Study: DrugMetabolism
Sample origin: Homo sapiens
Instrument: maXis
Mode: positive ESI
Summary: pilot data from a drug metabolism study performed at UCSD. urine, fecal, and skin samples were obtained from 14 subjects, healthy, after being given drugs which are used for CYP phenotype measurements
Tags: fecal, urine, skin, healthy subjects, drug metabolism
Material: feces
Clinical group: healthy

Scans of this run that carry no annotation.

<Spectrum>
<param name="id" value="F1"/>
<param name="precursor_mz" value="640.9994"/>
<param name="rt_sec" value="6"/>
<mz_values>332.875 392.087 434.908 442.812 466.972 488.820 502.791 504.878 512.914 520.001 544.703 552.951 566.710 572.898 579.938 602.020 603.013 634.731 640.992</mz_values>
<intensity_values>35 25 20 22 17 33 22 20 20 17 18 33 17 27 17 100 24 20 26</intensity_values>
</Spectrum>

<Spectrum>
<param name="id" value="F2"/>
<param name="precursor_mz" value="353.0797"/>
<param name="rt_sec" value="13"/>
<mz_values>183.052 192.055 197.042 203.045 216.948 218.949 234.050 234.962 242.047 245.056 256.077 261.028 265.097 272.060 278.067 281.071 292.042 293.694 307.005 340.992 351.170 353.081</mz_values>
<intensity_values>13 11 12 21 12 12 11 15 16 12 19 12 20 21 13 18 16 15 11 13 15 100</intensity_values>
</Spectrum>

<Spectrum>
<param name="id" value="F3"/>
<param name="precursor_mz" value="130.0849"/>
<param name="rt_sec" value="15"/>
<mz_values>84.040 84.077 85.081 88.072 93.069 97.068 102.013 106.074 107.012 110.004 112.044 112.083 113.024 118.031 121.031 126.030 130.084</mz_values>
<intensity_values>8 25 3 1 1 1 1 1 1 1 1 1 1 1 1 1 100</intensity_values>
</Spectrum>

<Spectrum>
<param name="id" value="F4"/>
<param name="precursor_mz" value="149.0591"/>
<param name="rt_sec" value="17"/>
<mz_values>84.018 84.042 85.043 102.052 104.049 105.031 105.057 106.034 112.952 119.018 124.995 125.018 128.023 130.006 130.049 130.960 131.051 132.042 133.031 136.036 139.016 149.059</mz_values>
<intensity_values>2 23 3 12 10 2 3 3 2 4 2 2 2 2 51 2 7 4 15 2 4 100</intensity_values>
</Spectrum>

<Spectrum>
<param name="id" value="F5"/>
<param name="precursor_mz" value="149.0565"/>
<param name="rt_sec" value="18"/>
<mz_values>84.041 88.075 102.052 104.050 105.032 116.016 118.893 125.010 130.029 130.048 131.051 131.073 132.049 133.030 149.059</mz_values>
<intensity_values>16 6 18 19 13 5 3 4 4 17 6 3 4 29 100</intensity_values>
</Spectrum>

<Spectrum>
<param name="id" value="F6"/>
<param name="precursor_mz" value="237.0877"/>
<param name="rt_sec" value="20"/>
<mz_values>85.037 87.053 98.022 109.064 115.048 122.058 127.034 143.042 145.092 150.092 164.071 183.074 189.091 191.088 195.084 203.095 206.085 209.098 213.049 219.057 220.105 237.090</mz_values>
<intensity_values>26 8 14 8 39 15 11 100 7 8 9 9 7 14 12 9 7 21 7 10 8 53</intensity_values>
</Spectrum>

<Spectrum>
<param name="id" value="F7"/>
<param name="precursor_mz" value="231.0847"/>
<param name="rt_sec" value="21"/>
<mz_values>86.092 117.056 124.078 152.077 158.106 161.000 167.070 170.094 171.064 172.073 173.095 184.107 184.135 185.091 186.041 192.042 198.077 202.030 209.031 212.070 213.118 231.086</mz_values>
<intensity_values>8 7 7 9 10 7 6 6 11 6 8 25 7 6 8 6 8 9 8 8 11 100</intensity_values>
</Spectrum>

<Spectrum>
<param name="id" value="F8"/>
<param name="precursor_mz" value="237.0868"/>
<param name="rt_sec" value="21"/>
<mz_values>87.048 115.046 116.049 122.056 130.087 143.043 144.042 155.049 155.081 163.000 170.048 174.087 182.995 185.060 186.064 191.083 209.088 218.081 222.083 223.044 235.101 237.090</mz_values>
<intensity_values>9 50 8 15 9 100 9 9 10 8 8 11 8 10 11 8 14 8 10 9 9 55</intensity_values>
</Spectrum>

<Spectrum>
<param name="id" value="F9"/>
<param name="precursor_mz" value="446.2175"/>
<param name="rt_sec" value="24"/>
<mz_values>86.091 132.100 133.105 147.111 149.055 179.115 201.094 219.123 231.083 238.114 241.139 265.075 267.082 281.163 287.070 315.112 321.061 374.122 382.065 428.162 443.689 444.173</mz_values>
<intensity_values>17 100 23 7 10 6 6 7 9 7 8 7 7 8 6 7 6 6 6 6 8 6</intensity_values>
</Spectrum>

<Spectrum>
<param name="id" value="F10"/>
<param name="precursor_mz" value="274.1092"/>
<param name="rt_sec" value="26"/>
<mz_values>109.029 130.029 130.055 132.080 154.048 156.073 159.028 186.139 193.098 200.070 206.026 212.073 215.090 216.126 237.080 238.147 255.136 255.167 257.080 258.075 264.170 274.109</mz_values>
<intensity_values>7 11 10 14 7 8 16 10 9 24 10 8 25 10 13 8 11 8 8 10 9 100</intensity_values>
</Spectrum>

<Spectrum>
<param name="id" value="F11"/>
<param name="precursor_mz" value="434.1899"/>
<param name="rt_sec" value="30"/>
<mz_values>109.099 144.997 146.937 201.069 210.087 243.132 249.032 270.990 298.026 300.155 307.126 325.093 336.096 344.272 374.154 380.087 397.227 398.145 414.133 432.149 432.208 434.191</mz_values>
<intensity_values>5 6 5 5 5 5 8 5 5 5 5 6 5 6 6 5 5 5 6 6 6 100</intensity_values>
</Spectrum>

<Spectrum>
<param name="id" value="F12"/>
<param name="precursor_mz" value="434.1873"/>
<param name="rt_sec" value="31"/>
<mz_values>125.129 156.087 161.056 176.037 201.066 228.065 235.113 256.156 257.195 266.096 270.102 272.118 291.148 304.116 347.971 361.047 369.098 392.204 397.084 397.155 418.153 434.193</mz_values>
<intensity_values>6 6 6 6 10 6 6 6 8 5 8 6 7 6 9 5 5 5 10 8 6 100</intensity_values>
</Spectrum>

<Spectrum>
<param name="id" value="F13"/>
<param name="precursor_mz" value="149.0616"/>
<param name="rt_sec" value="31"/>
<mz_values>97.069 104.028 105.032 130.048 130.087 149.058</mz_values>
<intensity_values>7 7 19 10 5 100</intensity_values>
</Spectrum>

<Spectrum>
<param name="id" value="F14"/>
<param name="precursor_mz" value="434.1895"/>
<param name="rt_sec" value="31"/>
<mz_values>134.053 150.060 159.078 160.083 233.058 239.090 267.197 286.077 295.056 303.037 306.137 357.077 374.169 391.808 392.171 397.111 398.066 413.851 416.182 417.149 432.152 434.189</mz_values>
<intensity_values>4 7 5 5 4 4 4 5 4 6 4 3 4 4 7 4 3 4 5 4 7 100</intensity_values>
</Spectrum>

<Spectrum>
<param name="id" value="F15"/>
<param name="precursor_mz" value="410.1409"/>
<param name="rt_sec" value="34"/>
<mz_values>150.056 166.086 204.071 205.070 213.078 217.062 217.108 221.955 232.939 248.141 260.083 270.101 300.025 321.128 325.096 339.058 343.133 357.157 362.128 364.145 407.176 410.139</mz_values>
<intensity_values>13 8 100 27 8 9 8 7 8 9 7 7 11 7 8 8 8 8 9 7 10 30</intensity_values>
</Spectrum>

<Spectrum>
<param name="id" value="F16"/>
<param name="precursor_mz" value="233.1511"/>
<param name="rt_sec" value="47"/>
<mz_values>84.956 105.025 105.040 127.037 132.025 132.098 163.082 169.135 179.035 184.014 184.055 187.142 191.940 209.065 210.110 214.061 215.138 216.098 216.138 223.052 226.965 233.153</mz_values>
<intensity_values>16 21 13 18 14 48 15 17 18 13 16 90 21 33 16 17 14 17 13 17 13 100</intensity_values>
</Spectrum>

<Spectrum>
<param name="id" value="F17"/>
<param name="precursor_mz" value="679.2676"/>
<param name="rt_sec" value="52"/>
<mz_values>235.055 283.082 291.130 301.167 311.009 337.105 338.116 365.137 366.141 380.106 413.001 444.208 445.166 465.942 472.941 476.879 483.111 536.031 573.096 610.127 612.608 649.205</mz_values>
<intensity_values>7 8 8 6 8 71 7 100 11 5 7 10 7 6 9 6 6 6 7 7 9 6</intensity_values>
</Spectrum>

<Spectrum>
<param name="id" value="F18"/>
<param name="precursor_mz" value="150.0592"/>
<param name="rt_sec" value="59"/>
<mz_values>84.955 105.030 106.035 110.004 122.017 147.052</mz_values>
<intensity_values>42 100 53 44 30 53</intensity_values>
</Spectrum>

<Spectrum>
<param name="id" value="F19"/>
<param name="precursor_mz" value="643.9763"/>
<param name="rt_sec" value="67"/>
<mz_values>149.055 168.000 291.103 332.156 334.086 339.104 369.097 398.999 431.150 448.073 470.844 479.165 501.144 513.818 519.997 533.432 543.978 561.067 595.047 597.214 603.031 641.005</mz_values>
<intensity_values>34 36 44 31 37 31 31 53 33 39 33 30 33 36 30 47 30 31 31 30 36 100</intensity_values>
</Spectrum>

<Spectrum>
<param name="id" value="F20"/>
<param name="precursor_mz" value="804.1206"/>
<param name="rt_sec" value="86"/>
<mz_values>181.080 183.100 183.844 184.100 321.107 439.990 479.104 486.114 488.789 536.979 545.514 571.118 574.817 595.559 628.980 641.650 644.011 645.011 674.835 698.044 742.997 777.959</mz_values>
<intensity_values>14 100 6 16 4 5 6 7 5 5 5 8 5 7 5 6 13 9 5 5 6 4</intensity_values>
</Spectrum>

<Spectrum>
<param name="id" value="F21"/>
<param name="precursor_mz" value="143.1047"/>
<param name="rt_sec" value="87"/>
<mz_values>83.018 83.039 83.089 85.057 90.946 97.078 97.097 114.089 115.978 124.955 125.094 143.106</mz_values>
<intensity_values>9 9 7 9 6 9 6 9 5 5 43 100</intensity_values>
</Spectrum>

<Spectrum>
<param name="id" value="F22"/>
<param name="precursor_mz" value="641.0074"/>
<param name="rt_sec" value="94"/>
<mz_values>282.927 334.101 337.102 366.132 423.443 445.962 449.896 454.147 463.995 478.921 481.006 481.823 492.216 511.450 514.924 515.798 522.393 561.087 570.853 578.019 601.133 622.104</mz_values>
<intensity_values>53 64 56 53 53 50 56 64 58 47 53 100 75 92 78 50 50 67 53 50 64 53</intensity_values>
</Spectrum>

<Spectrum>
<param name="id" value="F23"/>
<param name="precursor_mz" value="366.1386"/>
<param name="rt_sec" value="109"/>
<mz_values>116.081 164.067 187.107 205.082 210.076 239.091 241.089 242.945 287.876 291.160 294.984 301.069 321.016 328.141 347.036 364.147 366.141</mz_values>
<intensity_values>12 8 9 9 10 8 15 13 8 14 10 9 12 10 10 14 100</intensity_values>
</Spectrum>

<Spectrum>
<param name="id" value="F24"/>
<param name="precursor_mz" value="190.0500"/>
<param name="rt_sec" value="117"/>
<mz_values>111.116 125.006 148.971 159.094 162.048 167.059 170.960 172.043 179.052 180.041 190.051</mz_values>
<intensity_values>8 10 7 10 16 8 5 15 5 8 100</intensity_values>
</Spectrum>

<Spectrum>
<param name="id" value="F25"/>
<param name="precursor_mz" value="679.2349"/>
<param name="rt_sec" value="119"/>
<mz_values>136.060 152.072 229.975 230.078 290.127 337.112 338.112 365.136 365.176 366.157 411.090 440.704 447.178 499.219 525.567 528.074 566.157 631.031 640.843 662.119 676.873 677.246</mz_values>
<intensity_values>5 9 6 7 5 40 14 100 10 21 5 5 7 5 8 5 7 6 5 5 5 6</intensity_values>
</Spectrum>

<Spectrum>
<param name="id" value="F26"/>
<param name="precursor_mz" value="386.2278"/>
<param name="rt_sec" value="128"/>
<mz_values>97.027 157.053 158.995 192.065 224.059 243.137 259.146 292.013 302.121 321.144 333.144 339.159 342.204 352.118 355.068 359.682 369.170 370.163 371.883 384.089 384.197 386.231</mz_values>
<intensity_values>9 8 12 11 9 21 8 8 8 18 9 27 9 9 8 8 21 11 9 9 8 100</intensity_values>
</Spectrum>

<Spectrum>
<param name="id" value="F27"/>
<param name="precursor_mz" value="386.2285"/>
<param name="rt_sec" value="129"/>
<mz_values>86.095 91.038 128.107 157.074 158.097 183.990 219.082 234.101 242.984 243.137 248.090 259.146 280.128 318.675 321.143 351.683 358.137 364.025 369.164 384.149 384.176 386.233</mz_values>
<intensity_values>9 9 12 16 12 12 10 10 9 18 11 9 9 11 16 10 9 18 18 13 19 100</intensity_values>
</Spectrum>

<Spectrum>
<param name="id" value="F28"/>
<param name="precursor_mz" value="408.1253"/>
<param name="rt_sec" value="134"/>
<mz_values>118.071 133.026 184.048 213.070 244.097 253.056 279.051 281.107 297.054 298.061 299.101 311.141 313.130 314.107 321.069 347.105 348.091 358.667 363.163 389.140 389.171 406.179</mz_values>
<intensity_values>12 18 20 32 11 13 21 12 100 12 11 13 11 10 12 18 10 10 16 11 11 15</intensity_values>
</Spectrum>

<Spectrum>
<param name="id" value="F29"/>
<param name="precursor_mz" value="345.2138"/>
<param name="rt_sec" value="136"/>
<mz_values>127.030 132.099 163.074 173.105 185.080 186.121 186.148 187.108 200.130 200.153 201.121 214.120 215.108 228.136 229.122 235.083 236.096 247.097 259.143 327.108 329.106 343.087</mz_values>
<intensity_values>7 11 26 7 100 22 8 14 9 10 22 30 7 13 8 8 7 13 8 7 7 8</intensity_values>
</Spectrum>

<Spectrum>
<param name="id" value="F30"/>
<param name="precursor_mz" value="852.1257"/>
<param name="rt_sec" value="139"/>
<mz_values>158.104 214.087 221.103 231.113 232.118 233.080 234.083 291.080 373.082 390.114 474.230 477.126 536.814 570.227 587.137 621.953 622.026 622.076 623.011 623.047 759.839 819.271</mz_values>
<intensity_values>11 19 8 100 15 20 9 8 8 10 7 8 9 8 9 9 45 18 11 12 7 7</intensity_values>
</Spectrum>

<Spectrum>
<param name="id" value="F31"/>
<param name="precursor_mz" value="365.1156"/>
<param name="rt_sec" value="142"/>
<mz_values>180.102 197.072 211.072 214.107 220.155 221.124 228.072 249.152 254.116 262.036 267.169 269.069 291.176 303.155 322.041 323.073 330.680 342.162 345.192 350.160 363.151 363.212</mz_values>
<intensity_values>26 25 41 28 29 26 33 27 27 43 33 30 25 32 35 25 26 25 27 26 100 33</intensity_values>
</Spectrum>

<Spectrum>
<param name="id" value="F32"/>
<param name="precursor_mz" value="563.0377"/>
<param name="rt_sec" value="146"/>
<mz_values>155.995 260.058 265.060 269.140 271.038 279.133 293.015 294.014 295.154 337.104 343.103 355.169 372.090 385.089 397.062 401.119 439.234 496.677 560.204 560.260 561.222 561.261</mz_values>
<intensity_values>7 6 6 7 10 8 100 7 9 18 7 7 7 7 6 7 7 8 10 8 14 12</intensity_values>
</Spectrum>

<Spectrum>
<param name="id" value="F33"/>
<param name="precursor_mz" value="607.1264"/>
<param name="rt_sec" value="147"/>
<mz_values>90.054 165.055 225.079 230.108 252.128 269.145 271.030 291.194 293.132 322.164 337.106 338.106 339.117 384.150 497.174 513.257 587.298 596.223 603.520 604.275 605.118 605.259</mz_values>
<intensity_values>4 4 6 4 4 4 6 4 4 4 100 34 4 3 4 6 3 4 3 13 3 13</intensity_values>
</Spectrum>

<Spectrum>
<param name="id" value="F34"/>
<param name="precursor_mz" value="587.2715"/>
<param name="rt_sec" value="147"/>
<mz_values>151.041 185.088 265.072 273.116 279.174 338.179 355.148 366.186 373.150 374.048 424.174 457.184 477.128 479.226 558.012 569.262 570.261 571.181 584.250 585.213 585.286 587.269</mz_values>
<intensity_values>4 3 4 7 4 3 3 3 6 3 3 3 3 3 4 14 6 4 3 7 7 100</intensity_values>
</Spectrum>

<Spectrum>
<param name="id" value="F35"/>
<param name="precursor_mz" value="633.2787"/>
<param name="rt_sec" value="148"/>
<mz_values>162.055 175.047 180.115 247.077 248.106 337.103 362.183 365.142 366.145 407.864 420.204 449.164 450.092 522.705 610.617 613.226 613.266 615.264 623.499 630.299 631.270 633.276</mz_values>
<intensity_values>11 15 9 9 10 20 10 12 14 13 10 12 11 11 16 9 16 11 15 10 12 100</intensity_values>
</Spectrum>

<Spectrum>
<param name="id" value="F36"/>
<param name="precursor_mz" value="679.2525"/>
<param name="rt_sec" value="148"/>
<mz_values>137.056 206.090 268.081 336.147 337.102 337.132 338.109 339.145 365.135 366.140 369.222 404.226 435.194 489.103 564.179 616.182 635.219 658.247 661.259 676.233 676.333 677.283</mz_values>
<intensity_values>7 7 6 7 27 8 26 7 100 23 6 7 6 7 10 7 6 6 6 9 10 15</intensity_values>
</Spectrum>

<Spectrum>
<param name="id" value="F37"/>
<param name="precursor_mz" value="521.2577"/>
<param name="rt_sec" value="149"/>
<mz_values>158.093 194.073 265.104 274.139 302.062 337.103 345.088 383.156 402.153 412.164 417.142 437.482 442.197 461.517 463.066 479.041 502.181 502.520 518.180 518.277 519.217 521.258</mz_values>
<intensity_values>4 4 4 4 3 14 4 4 4 4 3 3 4 5 3 4 4 4 4 4 7 100</intensity_values>
</Spectrum>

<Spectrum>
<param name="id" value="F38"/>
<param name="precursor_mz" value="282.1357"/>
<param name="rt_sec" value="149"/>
<mz_values>86.093 90.052 109.046 115.073 116.070 126.076 151.086 161.053 176.077 193.079 205.080 217.078 219.086 223.051 228.113 248.162 251.051 261.094 263.103 264.166 265.141 270.085</mz_values>
<intensity_values>38 55 43 48 53 35 62 38 40 50 37 42 70 37 42 37 40 60 38 38 100 47</intensity_values>
</Spectrum>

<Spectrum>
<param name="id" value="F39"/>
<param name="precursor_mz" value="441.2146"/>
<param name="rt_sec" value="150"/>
<mz_values>187.037 199.087 204.065 223.019 237.070 247.098 265.088 268.070 293.075 294.078 311.096 397.180 407.148 417.201 421.138 424.187 430.853 438.234 439.147 439.204 439.242 441.217</mz_values>
<intensity_values>9 6 6 6 7 6 11 7 6 8 9 8 6 6 6 6 6 7 6 13 7 100</intensity_values>
</Spectrum>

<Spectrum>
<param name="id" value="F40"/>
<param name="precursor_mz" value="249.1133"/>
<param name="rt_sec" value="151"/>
<mz_values>97.027 131.045 145.069 159.076 169.035 170.072 187.076 188.073 189.092 190.063 190.148 201.060 202.075 203.054 218.092 221.120 225.044 225.160 228.084 231.103 234.074 249.115</mz_values>
<intensity_values>3 5 3 5 5 3 7 4 6 5 3 6 3 3 4 6 3 3 5 5 3 100</intensity_values>
</Spectrum>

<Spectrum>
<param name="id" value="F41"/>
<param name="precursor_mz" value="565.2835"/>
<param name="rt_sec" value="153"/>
<mz_values>91.037 99.085 181.054 188.093 249.081 275.065 289.140 337.106 338.111 373.134 398.186 443.280 501.704 521.208 525.331 531.161 557.736 562.211 562.336 563.156 563.255 565.282</mz_values>
<intensity_values>5 5 4 5 6 5 4 44 8 5 5 6 5 5 5 5 5 8 5 9 6 100</intensity_values>
</Spectrum>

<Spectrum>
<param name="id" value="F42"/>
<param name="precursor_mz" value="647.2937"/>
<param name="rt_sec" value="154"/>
<mz_values>168.992 196.068 235.058 333.171 337.105 338.109 373.184 389.188 402.217 456.161 475.029 518.227 555.247 577.672 626.266 629.299 641.292 644.015 644.341 645.007 645.332 647.295</mz_values>
<intensity_values>4 5 4 4 100 17 4 4 4 5 5 4 8 4 5 8 4 5 4 11 4 35</intensity_values>
</Spectrum>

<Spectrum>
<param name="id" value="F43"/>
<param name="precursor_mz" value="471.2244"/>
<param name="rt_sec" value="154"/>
<mz_values>183.102 217.050 227.128 257.082 260.145 273.124 295.092 323.088 343.137 367.147 408.191 435.077 436.193 438.212 451.117 452.227 456.091 461.104 463.091 469.172 469.260 471.224</mz_values>
<intensity_values>3 7 3 3 3 3 20 17 3 3 3 4 4 4 3 5 3 3 3 3 7 100</intensity_values>
</Spectrum>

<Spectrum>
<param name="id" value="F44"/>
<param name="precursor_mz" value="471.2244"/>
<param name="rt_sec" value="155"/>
<mz_values>120.087 133.971 162.020 179.079 182.130 189.054 197.135 216.113 234.037 237.086 277.165 286.133 295.098 319.129 337.153 374.122 410.689 437.182 457.132 457.162 468.171 471.224</mz_values>
<intensity_values>11 10 9 10 9 12 16 11 10 9 10 11 13 12 10 9 14 10 10 10 15 100</intensity_values>
</Spectrum>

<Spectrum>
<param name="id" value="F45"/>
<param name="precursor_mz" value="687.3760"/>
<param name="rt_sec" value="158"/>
<mz_values>170.116 181.049 212.082 269.122 285.015 311.106 337.102 365.135 402.191 409.416 437.143 451.132 473.697 489.687 535.723 565.538 577.414 587.156 670.244 677.783 685.201 687.377</mz_values>
<intensity_values>2 3 3 3 3 2 3 2 3 3 3 3 3 3 4 3 3 3 3 3 10 100</intensity_values>
</Spectrum>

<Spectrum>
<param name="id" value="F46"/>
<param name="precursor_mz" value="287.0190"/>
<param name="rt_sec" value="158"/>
<mz_values>93.042 108.038 109.099 115.071 152.073 156.010 157.011 173.114 185.099 186.091 187.148 192.090 194.100 203.141 205.149 228.125 231.108 259.082 262.093 285.025 285.090 285.135</mz_values>
<intensity_values>6 9 5 23 6 100 14 6 6 6 7 8 12 8 6 6 6 6 6 6 6 7</intensity_values>
</Spectrum>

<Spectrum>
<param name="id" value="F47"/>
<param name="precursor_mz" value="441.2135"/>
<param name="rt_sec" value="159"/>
<mz_values>120.078 127.037 152.075 173.127 182.033 220.079 225.092 226.093 229.155 253.276 257.163 281.158 285.111 321.163 340.125 424.177 435.172 438.309 438.528 439.154 439.202 441.212</mz_values>
<intensity_values>6 4 4 4 4 4 14 4 6 4 4 4 5 3 7 5 3 4 5 4 6 100</intensity_values>
</Spectrum>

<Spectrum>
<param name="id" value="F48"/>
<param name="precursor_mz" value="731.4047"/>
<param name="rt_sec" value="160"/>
<mz_values>140.043 140.068 154.082 234.113 292.050 337.102 338.107 371.173 381.116 387.154 403.152 415.151 416.130 434.196 482.208 507.206 516.025 546.067 580.373 613.327 684.173 731.404</mz_values>
<intensity_values>5 4 4 5 4 7 6 4 5 5 5 4 5 5 5 5 5 5 4 5 6 100</intensity_values>
</Spectrum>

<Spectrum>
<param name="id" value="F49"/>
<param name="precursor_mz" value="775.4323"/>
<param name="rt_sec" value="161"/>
<mz_values>133.088 227.086 237.104 312.099 340.180 387.135 400.306 421.217 431.528 491.203 527.134 533.236 570.365 627.555 648.362 693.843 754.445 771.330 771.487 772.388 773.344 775.430</mz_values>
<intensity_values>2 2 2 2 2 2 2 2 2 2 2 2 2 2 2 3 2 2 5 3 2 100</intensity_values>
</Spectrum>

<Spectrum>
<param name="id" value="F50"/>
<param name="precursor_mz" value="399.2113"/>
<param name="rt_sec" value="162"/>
<mz_values>105.031 117.058 136.053 163.075 180.109 206.134 208.130 217.113 239.189 243.111 258.136 291.141 299.158 317.148 333.067 368.845 380.225 385.143 396.704 397.204 397.255 399.210</mz_values>
<intensity_values>12 8 8 8 10 9 8 14 9 13 8 13 9 8 13 9 9 8 13 22 9 100</intensity_values>
</Spectrum>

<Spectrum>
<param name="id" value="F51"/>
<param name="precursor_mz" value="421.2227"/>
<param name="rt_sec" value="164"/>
<mz_values>81.027 167.068 169.089 173.058 190.062 205.086 207.092 217.086 235.095 246.106 247.101 259.153 265.113 336.103 393.210 401.158 402.170 403.220 416.054 418.726 419.125 421.225</mz_values>
<intensity_values>6 12 6 8 11 14 7 16 12 6 6 9 9 7 8 10 7 7 6 9 6 100</intensity_values>
</Spectrum>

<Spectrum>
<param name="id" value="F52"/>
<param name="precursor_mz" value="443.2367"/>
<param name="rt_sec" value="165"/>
<mz_values>89.056 113.144 138.057 172.087 201.109 227.089 288.119 299.137 317.149 318.150 354.122 368.146 388.739 423.190 432.239 434.702 440.228 440.728 441.132 441.160 441.244 443.236</mz_values>
<intensity_values>4 3 2 2 2 2 2 2 10 2 3 2 2 2 2 2 2 5 4 4 6 100</intensity_values>
</Spectrum>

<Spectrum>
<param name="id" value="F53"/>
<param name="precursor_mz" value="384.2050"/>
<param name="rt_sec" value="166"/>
<mz_values>110.061 112.086 126.127 132.103 176.122 188.103 194.117 201.104 207.103 211.215 216.138 223.147 239.103 305.175 310.094 329.261 349.156 349.181 358.671 381.699 382.169 384.207</mz_values>
<intensity_values>7 6 7 5 7 6 5 6 6 5 5 6 6 6 5 6 6 8 7 16 13 100</intensity_values>
</Spectrum>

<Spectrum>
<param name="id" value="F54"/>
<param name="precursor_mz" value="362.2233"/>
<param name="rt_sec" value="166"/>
<mz_values>89.055 124.076 163.075 165.077 167.110 184.046 194.166 195.073 200.163 209.150 220.144 241.133 245.121 268.086 277.077 283.095 287.113 300.127 315.135 340.133 349.080 360.149</mz_values>
<intensity_values>72 88 100 40 65 81 44 37 50 50 43 52 41 49 57 49 57 38 56 40 38 46</intensity_values>
</Spectrum>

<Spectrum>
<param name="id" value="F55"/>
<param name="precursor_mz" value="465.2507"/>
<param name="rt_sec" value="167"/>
<mz_values>87.034 89.059 166.086 178.061 178.084 194.089 235.158 262.127 279.057 282.135 386.689 403.485 405.180 407.139 431.146 446.177 451.056 452.231 462.245 462.743 463.204 465.248</mz_values>
<intensity_values>5 5 6 5 7 6 5 6 7 6 6 6 6 5 10 7 5 8 9 25 10 100</intensity_values>
</Spectrum>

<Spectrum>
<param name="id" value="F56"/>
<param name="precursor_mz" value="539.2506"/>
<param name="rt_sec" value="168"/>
<mz_values>121.083 180.098 181.102 215.140 217.063 217.100 221.100 245.074 248.094 263.085 283.060 295.080 350.177 353.099 374.167 414.167 415.169 416.178 477.160 527.100 537.258 537.284</mz_values>
<intensity_values>3 11 2 2 2 2 2 2 6 2 2 2 2 6 2 100 18 4 3 2 3 3</intensity_values>
</Spectrum>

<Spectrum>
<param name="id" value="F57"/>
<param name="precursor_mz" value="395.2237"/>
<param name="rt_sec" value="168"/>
<mz_values>133.083 144.070 146.024 166.088 177.108 186.060 201.094 211.098 217.135 226.101 234.083 267.182 303.175 304.178 307.159 308.133 311.199 337.105 341.158 360.259 379.159 393.189</mz_values>
<intensity_values>61 30 29 34 45 60 32 37 27 30 30 31 71 37 32 30 31 45 40 35 28 100</intensity_values>
</Spectrum>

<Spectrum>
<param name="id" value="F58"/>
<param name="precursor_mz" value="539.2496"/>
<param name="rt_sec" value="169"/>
<mz_values>178.090 180.101 195.070 206.083 243.033 248.090 263.081 292.115 295.079 303.175 317.119 363.102 369.142 376.136 382.665 394.148 414.167 415.171 440.235 537.170 537.313 539.255</mz_values>
<intensity_values>4 18 5 6 4 11 4 5 5 5 5 5 6 8 4 4 100 23 4 6 7 10</intensity_values>
</Spectrum>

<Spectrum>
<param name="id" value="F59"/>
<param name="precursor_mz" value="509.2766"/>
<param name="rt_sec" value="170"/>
<mz_values>86.092 120.083 210.086 224.110 236.129 267.158 305.121 325.073 332.204 352.150 384.161 403.088 440.239 471.253 472.672 477.158 506.185 506.263 506.761 506.799 507.253 509.274</mz_values>
<intensity_values>11 12 12 8 8 14 9 8 8 8 17 11 9 8 8 9 9 33 12 10 17 100</intensity_values>
</Spectrum>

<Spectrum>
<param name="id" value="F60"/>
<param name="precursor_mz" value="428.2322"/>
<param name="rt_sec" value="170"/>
<mz_values>97.061 173.987 203.063 210.113 219.136 232.067 237.071 238.084 254.084 256.090 256.112 265.147 320.129 367.163 391.157 391.196 418.112 421.138 425.167 426.011 426.223 428.234</mz_values>
<intensity_values>9 6 7 7 10 10 6 11 6 6 6 6 6 6 6 7 6 7 6 8 8 100</intensity_values>
</Spectrum>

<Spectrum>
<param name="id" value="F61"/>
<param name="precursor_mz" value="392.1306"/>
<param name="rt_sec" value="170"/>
<mz_values>109.097 120.088 137.058 166.091 171.084 180.101 184.036 186.058 187.059 199.184 221.034 227.173 233.168 263.035 263.100 294.140 295.101 303.170 328.150 348.178 374.192 390.185</mz_values>
<intensity_values>8 8 8 13 8 11 22 100 11 9 9 18 11 10 9 8 16 16 19 9 8 10</intensity_values>
</Spectrum>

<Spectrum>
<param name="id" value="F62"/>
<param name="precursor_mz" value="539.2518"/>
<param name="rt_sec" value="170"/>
<mz_values>120.078 180.102 181.103 217.062 235.070 236.078 248.089 273.163 274.140 303.163 329.144 340.111 414.117 414.166 415.170 416.172 524.191 536.283 536.319 537.233 537.269 539.252</mz_values>
<intensity_values>3 27 5 12 11 3 2 2 2 4 3 2 3 100 19 6 2 3 2 3 3 22</intensity_values>
</Spectrum>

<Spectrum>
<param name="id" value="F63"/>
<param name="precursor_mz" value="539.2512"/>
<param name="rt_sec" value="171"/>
<mz_values>116.063 141.090 180.102 181.108 217.063 235.069 236.073 248.091 248.111 303.175 345.149 354.356 414.167 415.168 416.172 469.952 472.162 536.177 537.225 537.257 537.292 539.250</mz_values>
<intensity_values>2 2 39 2 10 5 2 2 2 2 2 2 100 17 8 2 2 2 2 2 2 23</intensity_values>
</Spectrum>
